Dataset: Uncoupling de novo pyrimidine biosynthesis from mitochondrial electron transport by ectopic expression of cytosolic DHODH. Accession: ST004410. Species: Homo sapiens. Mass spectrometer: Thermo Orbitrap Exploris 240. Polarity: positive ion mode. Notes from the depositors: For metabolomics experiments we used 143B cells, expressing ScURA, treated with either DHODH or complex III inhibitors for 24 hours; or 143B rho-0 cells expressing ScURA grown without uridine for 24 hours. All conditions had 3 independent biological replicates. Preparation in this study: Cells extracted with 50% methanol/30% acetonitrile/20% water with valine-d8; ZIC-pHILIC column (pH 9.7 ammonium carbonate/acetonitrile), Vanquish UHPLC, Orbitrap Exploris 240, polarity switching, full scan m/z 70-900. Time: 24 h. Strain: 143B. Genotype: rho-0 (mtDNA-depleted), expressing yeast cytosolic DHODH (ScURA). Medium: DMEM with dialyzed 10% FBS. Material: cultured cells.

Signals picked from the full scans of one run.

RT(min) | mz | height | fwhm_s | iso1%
0.36 | 217.107 | 2.3e5 | 5 | -
0.36 | 299.258 | 6.8e4 | 13 | -
0.44 | 269.211 | 1.0e5 | 44 | -
0.52 | 234.077 | 1.2e6 | 10 | -
0.53 | 272.258 | 1.0e5 | 43 | -
0.61 | 190.107 | 7.0e5 | 7 | -
0.61 | 194.085 | 6.8e5 | 9 | -
0.69 | 239.149 | 3.0e5 | 25 | -
0.72 | 190.107 | 6.9e5 | 4 | -
0.80 | 190.107 | 6.9e5 | 6 | -
0.83 | 85.076 | 4.4e5 | 4 | -
0.83 | 103.087 | 2.1e5 | 4 | -
0.83 | 98.071 | 1.6e5 | 4 | -
0.85 | 194.085 | 6.7e5 | 10 | -
0.86 | 217.107 | 8.6e4 | 14 | -
0.91 | 445.165 | 1.0e5 | 38 | 18
0.94 | 85.076 | 2.1e5 | 4 | -
0.94 | 98.071 | 1.2e5 | 4 | -
1.02 | 342.202 | 1.4e5 | 3 | -
1.05 | 84.621 | 7.3e5 | 3 | -
1.05 | 812.544 | 6.7e5 | 5 | -
1.05 | 577.519 | 5.6e5 | 6 | 42
1.05 | 625.520 | 5.4e5 | 9 | 36
1.05 | 385.274 | 5.0e5 | 6 | -
1.05 | 790.558 | 4.9e5 | 6 | 57
1.05 | 885.547 | 4.7e5 | 4 | -
1.05 | 884.544 | 4.3e5 | 6 | -
1.05 | 603.535 | 2.1e5 | 7 | -
1.07 | 751.547 | 1.1e6 | 15 | -
1.07 | 836.544 | 1.0e6 | 6 | 70
1.07 | 788.544 | 9.6e5 | 7 | 56
1.07 | 492.324 | 9.2e5 | 7 | 37
1.07 | 568.457 | 8.7e5 | 7 | 36
1.07 | 550.447 | 7.0e5 | 7 | -
1.07 | 627.535 | 6.1e5 | 7 | 58
1.07 | 475.297 | 4.4e5 | 7 | -
1.07 | 880.590 | 3.9e5 | 10 | 50
1.07 | 876.560 | 3.8e5 | 8 | -
1.07 | 810.530 | 3.2e5 | 9 | -
1.07 | 339.289 | 3.2e5 | 9 | -
1.07 | 814.559 | 2.7e5 | 10 | -
1.07 | 882.602 | 2.7e5 | 11 | -
1.08 | 717.563 | 1.2e6 | 16 | -
1.08 | 794.572 | 1.1e6 | 18 | -
1.08 | 740.523 | 1.1e6 | 18 | 51
1.08 | 752.560 | 1.0e6 | 19 | -
1.08 | 776.560 | 6.3e5 | 12 | -
1.08 | 82.956 | 5.8e5 | 4 | -
1.08 | 690.507 | 5.3e5 | 12 | -
1.08 | 859.605 | 4.4e5 | 10 | -
1.08 | 774.544 | 4.0e5 | 7 | 70
1.08 | 544.458 | 3.6e5 | 13 | -
1.08 | 690.458 | 3.4e5 | 8 | -
1.08 | 436.342 | 2.9e5 | 11 | -
1.08 | 548.346 | 2.5e5 | 8 | -
1.08 | 598.746 | 2.4e5 | 4 | -
1.08 | 84.062 | 2.0e5 | 10 | -
1.08 | 835.533 | 2.0e5 | 4 | -
1.08 | 179.091 | 1.8e5 | 5 | -
1.10 | 536.166 | 1.2e6 | 11 | 36
1.10 | 552.197 | 1.2e6 | 9 | 42
1.10 | 798.602 | 1.1e6 | 14 | 47
1.10 | 84.397 | 1.1e6 | 13 | -
1.10 | 822.638 | 1.0e6 | 17 | 57
1.10 | 89.843 | 9.8e5 | 5 | -
1.10 | 778.538 | 9.0e5 | 10 | 57
1.10 | 87.176 | 8.3e5 | 13 | -
1.10 | 728.523 | 7.5e5 | 13 | 58
1.10 | 86.952 | 7.1e5 | 9 | -
1.10 | 742.540 | 6.9e5 | 15 | 61
1.10 | 704.559 | 6.6e5 | 13 | 63
1.10 | 764.523 | 6.5e5 | 12 | 56
1.10 | 854.571 | 6.4e5 | 11 | 63
1.10 | 643.407 | 6.2e5 | 6 | -
1.10 | 626.216 | 6.1e5 | 7 | 42
1.10 | 226.925 | 5.6e5 | 12 | -
1.10 | 678.471 | 5.4e5 | 9 | -
1.10 | 504.320 | 5.3e5 | 19 | -
1.10 | 82.952 | 5.3e5 | 7 | -
1.10 | 516.426 | 5.1e5 | 10 | -
1.10 | 820.586 | 5.1e5 | 12 | 63
1.10 | 750.565 | 5.0e5 | 11 | 33
1.10 | 722.513 | 4.8e5 | 13 | -
1.10 | 90.067 | 4.7e5 | 6 | -
1.10 | 738.544 | 4.6e5 | 5 | -
1.10 | 78.616 | 4.5e5 | 15 | -
1.10 | 89.954 | 4.4e5 | 12 | -
1.10 | 190.147 | 4.3e5 | 7 | -
1.10 | 89.619 | 4.3e5 | 13 | -
1.10 | 818.570 | 4.0e5 | 7 | 48
1.10 | 657.113 | 3.9e5 | 6 | -
1.10 | 733.517 | 3.8e5 | 10 | -
1.10 | 642.494 | 3.6e5 | 5 | -
1.10 | 494.348 | 3.6e5 | 9 | -
1.10 | 85.399 | 3.5e5 | 14 | -
1.10 | 87.064 | 3.4e5 | 11 | -
1.10 | 748.549 | 3.4e5 | 17 | -
1.10 | 87.623 | 3.3e5 | 15 | -
1.10 | 78.280 | 3.3e5 | 13 | -
1.10 | 81.619 | 3.3e5 | 14 | -
1.10 | 823.605 | 3.2e5 | 16 | -
1.10 | 75.609 | 3.0e5 | 11 | -
1.10 | 597.751 | 2.9e5 | 6 | -
1.10 | 88.290 | 2.8e5 | 12 | -
1.10 | 85.843 | 2.6e5 | 15 | -
1.10 | 438.322 | 2.5e5 | 11 | -
1.10 | 92.734 | 2.4e5 | 14 | -
1.10 | 89.730 | 2.3e5 | 6 | -
1.10 | 753.473 | 2.1e5 | 5 | -
1.10 | 826.596 | 2.1e5 | 9 | -
1.10 | 79.953 | 2.1e5 | 12 | -
1.10 | 612.165 | 2.0e5 | 7 | -
1.10 | 196.651 | 1.9e5 | 4 | -
1.10 | 700.235 | 1.9e5 | 7 | -
1.10 | 73.717 | 1.9e5 | 7 | -
1.10 | 88.066 | 1.8e5 | 8 | -
1.10 | 82.728 | 1.6e5 | 8 | -
1.11 | 796.586 | 9.6e5 | 14 | 53
1.11 | 862.632 | 8.4e5 | 18 | 55
1.11 | 577.367 | 6.4e5 | 8 | -
1.11 | 856.586 | 6.2e5 | 13 | 63
1.11 | 371.101 | 5.2e5 | 9 | -
1.11 | 468.389 | 4.1e5 | 15 | -
1.11 | 599.381 | 4.1e5 | 11 | 68
1.11 | 676.492 | 4.0e5 | 10 | -
1.11 | 618.400 | 4.0e5 | 7 | -
1.11 | 81.171 | 3.6e5 | 12 | -
1.11 | 676.455 | 3.3e5 | 19 | -
1.11 | 71.085 | 3.3e5 | 13 | -
1.11 | 702.544 | 3.2e5 | 14 | -
1.11 | 665.420 | 2.9e5 | 9 | -
1.11 | 412.379 | 2.9e5 | 10 | -
1.11 | 688.528 | 2.7e5 | 15 | -
1.11 | 731.460 | 2.4e5 | 6 | -
1.11 | 87.624 | 2.4e5 | 14 | -
1.11 | 676.529 | 2.3e5 | 10 | -
1.11 | 493.985 | 2.2e5 | 6 | -
1.11 | 498.300 | 2.1e5 | 7 | -
1.11 | 747.632 | 2.0e5 | 10 | -
1.11 | 532.385 | 1.9e5 | 9 | -
1.11 | 747.538 | 1.9e5 | 6 | -
1.13 | 184.073 | 1.0e6 | 17 | -
1.13 | 478.178 | 9.2e5 | 10 | 37
1.13 | 689.560 | 8.3e5 | 17 | -
1.13 | 830.569 | 7.9e5 | 9 | 80
1.13 | 790.577 | 7.0e5 | 15 | 55
1.13 | 650.439 | 6.5e5 | 17 | -
1.13 | 780.590 | 6.3e5 | 12 | -
1.13 | 776.581 | 6.2e5 | 10 | 70
1.13 | 621.393 | 5.3e5 | 7 | -
1.13 | 858.601 | 5.2e5 | 13 | -
1.13 | 705.592 | 5.2e5 | 13 | -
1.13 | 84.733 | 4.9e5 | 15 | -
1.13 | 702.507 | 4.2e5 | 12 | -
1.13 | 687.433 | 4.1e5 | 11 | 66
1.13 | 811.669 | 4.0e5 | 18 | -
1.13 | 662.513 | 3.6e5 | 9 | -
1.13 | 798.565 | 3.5e5 | 13 | -
1.13 | 488.395 | 3.4e5 | 14 | -
1.13 | 726.535 | 3.4e5 | 20 | -
1.13 | 738.507 | 3.2e5 | 14 | -
1.13 | 764.560 | 3.0e5 | 14 | -
1.13 | 78.175 | 3.0e5 | 19 | -
1.13 | 83.068 | 2.9e5 | 18 | -
1.13 | 81.394 | 2.8e5 | 21 | -
1.13 | 740.559 | 2.8e5 | 8 | -
1.13 | 512.416 | 2.8e5 | 10 | -
1.13 | 81.618 | 2.7e5 | 14 | -
1.13 | 533.341 | 2.5e5 | 7 | -
1.13 | 488.325 | 2.5e5 | 16 | -
1.13 | 691.510 | 2.3e5 | 14 | -
1.13 | 822.564 | 2.3e5 | 7 | -
1.13 | 606.370 | 2.2e5 | 9 | -
1.13 | 189.643 | 2.1e5 | 10 | -
1.13 | 113.132 | 2.0e5 | 12 | -
1.13 | 714.543 | 1.9e5 | 17 | -
1.14 | 860.616 | 1.0e6 | 14 | 76
1.14 | 89.843 | 7.4e5 | 8 | -
1.14 | 690.563 | 6.4e5 | 9 | -
1.14 | 82.956 | 6.3e5 | 14 | -
1.14 | 864.647 | 5.7e5 | 12 | 65
1.14 | 776.608 | 5.2e5 | 14 | -
1.14 | 226.927 | 5.1e5 | 7 | -
1.14 | 79.842 | 5.0e5 | 16 | -
1.14 | 824.616 | 4.7e5 | 13 | -
1.14 | 758.535 | 4.7e5 | 10 | -
1.14 | 824.653 | 4.1e5 | 18 | 57
1.14 | 786.564 | 3.7e5 | 16 | -
1.14 | 538.163 | 3.5e5 | 8 | -
1.14 | 777.563 | 3.3e5 | 17 | -
1.14 | 82.732 | 3.0e5 | 14 | -
1.14 | 183.139 | 3.0e5 | 6 | -
1.14 | 190.398 | 2.2e5 | 14 | -
1.14 | 729.591 | 1.9e5 | 8 | -
1.16 | 748.576 | 1.1e6 | 19 | -
1.16 | 732.537 | 8.5e5 | 12 | 38
1.16 | 452.337 | 5.5e5 | 14 | -
1.16 | 717.527 | 4.5e5 | 15 | -
1.16 | 684.203 | 4.2e5 | 14 | -
1.16 | 92.510 | 2.4e5 | 12 | -
1.16 | 90.178 | 2.3e5 | 13 | -
1.16 | 775.569 | 2.1e5 | 9 | -
1.16 | 709.446 | 1.7e5 | 4 | -
1.18 | 736.577 | 9.0e5 | 16 | -
1.18 | 795.574 | 6.9e5 | 15 | -
1.18 | 733.593 | 6.8e5 | 19 | -
1.18 | 778.575 | 4.3e5 | 18 | -
1.18 | 800.581 | 2.8e5 | 7 | -
1.18 | 841.652 | 2.7e5 | 15 | -
1.18 | 636.461 | 2.3e5 | 12 | -
1.18 | 650.396 | 1.9e5 | 6 | -
1.19 | 460.294 | 8.7e5 | 17 | -
1.19 | 753.562 | 6.2e5 | 17 | -
1.19 | 822.602 | 5.7e5 | 16 | -
1.19 | 798.633 | 5.3e5 | 17 | -
1.19 | 380.337 | 5.3e5 | 16 | -
1.19 | 764.598 | 4.4e5 | 13 | -
1.19 | 466.317 | 2.9e5 | 14 | -
1.19 | 633.419 | 2.8e5 | 25 | -
1.19 | 842.664 | 2.7e5 | 13 | -
1.19 | 775.640 | 2.6e5 | 17 | -
1.19 | 712.528 | 2.2e5 | 11 | -
1.19 | 746.535 | 2.0e5 | 8 | -
1.21 | 782.607 | 4.8e5 | 13 | -
1.21 | 555.354 | 4.0e5 | 7 | -
1.21 | 467.301 | 3.8e5 | 7 | -
1.21 | 511.328 | 3.3e5 | 12 | -
1.21 | 706.592 | 3.3e5 | 10 | -
1.21 | 678.544 | 2.9e5 | 14 | -
1.21 | 651.443 | 2.9e5 | 15 | -
1.21 | 826.632 | 2.4e5 | 14 | -
1.21 | 848.654 | 2.3e5 | 7 | -
1.21 | 88.076 | 1.6e5 | 6 | -
1.22 | 720.591 | 8.3e5 | 15 | 57
1.22 | 879.682 | 6.6e5 | 4 | -
1.22 | 424.363 | 3.7e5 | 21 | -
1.22 | 280.162 | 2.5e5 | 20 | -
1.22 | 779.579 | 2.4e5 | 14 | -
1.22 | 866.662 | 2.3e5 | 9 | -
1.22 | 489.314 | 2.3e5 | 11 | -
1.22 | 888.648 | 2.0e5 | 8 | -
1.22 | 183.140 | 1.9e5 | 5 | -
1.22 | 383.218 | 1.9e5 | 13 | -
1.24 | 879.883 | 7.4e5 | 10 | -
1.24 | 790.624 | 6.7e5 | 21 | -
1.24 | 558.319 | 4.0e5 | 21 | -
1.24 | 400.244 | 3.6e5 | 19 | -
1.24 | 532.440 | 3.4e5 | 20 | -
1.24 | 633.921 | 2.4e5 | 10 | -
1.24 | 799.640 | 2.4e5 | 15 | -
1.24 | 401.262 | 2.2e5 | 11 | -
1.24 | 326.305 | 1.9e5 | 22 | -
1.25 | 293.175 | 5.9e5 | 18 | -
1.25 | 880.284 | 4.4e5 | 7 | -
1.25 | 554.288 | 4.3e5 | 18 | -
1.25 | 297.242 | 3.8e5 | 13 | -
1.25 | 278.183 | 2.7e5 | 14 | -
1.25 | 456.332 | 2.4e5 | 16 | -
1.25 | 350.327 | 2.4e5 | 19 | -
1.25 | 404.264 | 1.7e5 | 8 | -
1.27 | 530.288 | 1.2e6 | 22 | 32
1.27 | 295.210 | 7.0e5 | 19 | -
1.27 | 484.327 | 5.2e5 | 15 | -
1.27 | 508.303 | 4.8e5 | 18 | -
1.27 | 336.311 | 4.6e5 | 14 | -
1.27 | 312.217 | 3.7e5 | 14 | -
1.27 | 416.268 | 3.5e5 | 17 | -
1.27 | 316.212 | 2.5e5 | 10 | -
1.27 | 813.684 | 2.4e5 | 18 | -
1.27 | 269.247 | 2.2e5 | 18 | -
1.27 | 568.340 | 2.1e5 | 11 | -
1.27 | 444.332 | 2.0e5 | 10 | -
1.28 | 328.212 | 6.3e5 | 10 | -
1.28 | 246.152 | 3.1e5 | 11 | -
1.28 | 325.201 | 2.7e5 | 11 | -
1.28 | 384.238 | 2.5e5 | 7 | -
1.28 | 247.227 | 2.3e5 | 38 | -
1.28 | 524.299 | 2.3e5 | 12 | -
1.28 | 432.238 | 1.9e5 | 12 | -
1.28 | 559.323 | 1.6e5 | 8 | -
1.30 | 706.572 | 3.0e5 | 7 | -
1.30 | 550.387 | 3.0e5 | 18 | -
1.30 | 262.144 | 2.9e5 | 20 | -
1.30 | 328.321 | 2.6e5 | 22 | -
1.30 | 526.314 | 2.2e5 | 17 | -
1.30 | 786.649 | 1.8e5 | 9 | -
1.32 | 397.259 | 1.1e6 | 18 | 30
1.32 | 295.190 | 8.2e5 | 17 | 20
1.32 | 279.232 | 3.1e5 | 22 | -
1.32 | 369.227 | 2.8e5 | 14 | -
1.32 | 309.170 | 2.1e5 | 8 | -
1.32 | 165.055 | 2.1e5 | 7 | -
1.32 | 546.355 | 1.9e5 | 13 | -
1.32 | 209.190 | 1.9e5 | 8 | -
1.32 | 237.196 | 1.7e5 | 7 | -
1.32 | 367.132 | 1.6e5 | 5 | -
1.33 | 277.180 | 1.2e6 | 20 | -
1.33 | 259.169 | 5.6e5 | 20 | -
1.33 | 227.200 | 4.4e5 | 18 | -
1.33 | 434.254 | 3.7e5 | 13 | -
1.33 | 267.172 | 3.2e5 | 18 | -
1.33 | 299.185 | 3.2e5 | 14 | -
1.33 | 278.211 | 2.9e5 | 20 | -
1.33 | 269.211 | 2.8e5 | 20 | -
1.33 | 442.280 | 2.7e5 | 11 | -
1.33 | 344.243 | 2.2e5 | 20 | -
1.33 | 356.280 | 2.2e5 | 18 | -
1.33 | 359.164 | 2.1e5 | 13 | -
1.33 | 429.248 | 2.0e5 | 14 | -
1.33 | 270.243 | 1.8e5 | 14 | -
1.33 | 253.216 | 1.6e5 | 10 | -
1.35 | 550.351 | 8.4e5 | 21 | 37
1.35 | 249.206 | 6.0e5 | 13 | -
1.35 | 482.324 | 5.9e5 | 18 | -
1.35 | 255.159 | 5.4e5 | 10 | -
1.35 | 281.175 | 4.7e5 | 14 | -
1.35 | 267.195 | 4.5e5 | 20 | -
1.35 | 259.190 | 4.4e5 | 18 | -
1.35 | 342.199 | 4.2e5 | 21 | -
1.35 | 556.304 | 4.1e5 | 18 | -
1.35 | 386.254 | 4.1e5 | 16 | -
1.35 | 329.154 | 4.0e5 | 20 | -
1.35 | 263.237 | 3.4e5 | 19 | -
1.35 | 506.360 | 3.2e5 | 22 | -
1.35 | 502.293 | 2.6e5 | 15 | -
1.35 | 299.258 | 2.6e5 | 19 | -
1.35 | 237.149 | 2.3e5 | 13 | -
1.35 | 379.249 | 2.3e5 | 7 | -
1.35 | 228.232 | 2.0e5 | 11 | -
1.35 | 207.117 | 1.9e5 | 14 | -
1.35 | 177.055 | 1.8e5 | 6 | -
1.35 | 328.197 | 1.7e5 | 7 | -
1.35 | 342.228 | 1.4e5 | 10 | -
1.36 | 314.269 | 6.8e5 | 15 | 24
1.36 | 496.304 | 5.6e5 | 17 | -
1.36 | 311.164 | 4.1e5 | 20 | -
1.36 | 428.264 | 3.9e5 | 11 | -
1.36 | 509.380 | 3.4e5 | 20 | -
1.36 | 310.201 | 3.1e5 | 20 | -
1.36 | 241.180 | 3.0e5 | 17 | -
1.36 | 498.346 | 2.9e5 | 20 | -
1.36 | 413.254 | 2.7e5 | 17 | -
1.36 | 283.190 | 2.5e5 | 16 | -
1.36 | 265.180 | 2.3e5 | 11 | -
1.36 | 482.288 | 1.9e5 | 16 | -
1.36 | 326.233 | 1.9e5 | 12 | -
1.36 | 277.128 | 1.8e5 | 8 | -
1.38 | 436.355 | 5.9e5 | 20 | -
1.38 | 525.338 | 4.9e5 | 22 | -
1.38 | 225.149 | 4.6e5 | 13 | -
1.38 | 272.186 | 4.0e5 | 13 | -
1.38 | 323.185 | 2.8e5 | 16 | -
1.38 | 544.340 | 2.7e5 | 20 | -
1.38 | 203.107 | 2.6e5 | 21 | -
1.38 | 253.180 | 2.6e5 | 15 | -
1.38 | 572.335 | 2.4e5 | 23 | -
1.38 | 342.264 | 2.2e5 | 18 | -
1.38 | 774.637 | 2.2e5 | 10 | -
1.38 | 254.248 | 2.1e5 | 13 | -
1.38 | 313.159 | 1.8e5 | 7 | -
1.38 | 223.169 | 1.8e5 | 15 | -
1.38 | 279.251 | 1.7e5 | 13 | -
1.38 | 212.201 | 1.7e5 | 12 | -
1.38 | 564.359 | 1.7e5 | 10 | -
1.38 | 427.389 | 1.4e5 | 13 | -
1.38 | 255.195 | 1.3e5 | 8 | -
1.39 | 239.128 | 9.5e5 | 13 | -
1.39 | 183.078 | 9.4e5 | 8 | -
1.39 | 312.253 | 7.9e5 | 19 | 24
1.39 | 494.324 | 5.5e5 | 17 | -
1.39 | 191.164 | 4.4e5 | 10 | -
1.39 | 395.243 | 4.1e5 | 19 | -
1.39 | 258.206 | 4.0e5 | 8 | -
1.39 | 510.392 | 3.8e5 | 20 | -
1.39 | 298.201 | 3.1e5 | 15 | -
1.39 | 213.149 | 3.1e5 | 16 | -
1.39 | 274.201 | 3.0e5 | 10 | -
1.39 | 272.222 | 2.8e5 | 15 | -
1.39 | 399.358 | 2.6e5 | 13 | -
1.39 | 454.293 | 2.4e5 | 17 | -
1.39 | 256.263 | 2.3e5 | 15 | -
1.39 | 241.216 | 1.9e5 | 11 | -
1.39 | 267.159 | 1.6e5 | 7 | -
1.39 | 269.175 | 1.6e5 | 10 | -
1.39 | 345.185 | 1.3e5 | 7 | -
1.41 | 163.075 | 1.0e6 | 12 | -
1.41 | 249.185 | 5.3e5 | 14 | -
1.41 | 211.133 | 4.4e5 | 15 | -
1.41 | 466.329 | 4.3e5 | 19 | -
1.41 | 480.309 | 4.0e5 | 19 | -
1.41 | 181.122 | 3.7e5 | 14 | -
1.41 | 343.133 | 3.5e5 | 17 | -
1.41 | 240.196 | 3.4e5 | 9 | -
1.41 | 357.275 | 3.2e5 | 9 | -
1.41 | 239.164 | 3.1e5 | 15 | -
1.41 | 101.060 | 2.7e5 | 18 | -
1.41 | 199.133 | 2.6e5 | 13 | -
1.41 | 332.280 | 2.5e5 | 10 | -
1.41 | 204.105 | 2.5e5 | 4 | -
1.41 | 251.201 | 2.3e5 | 13 | -
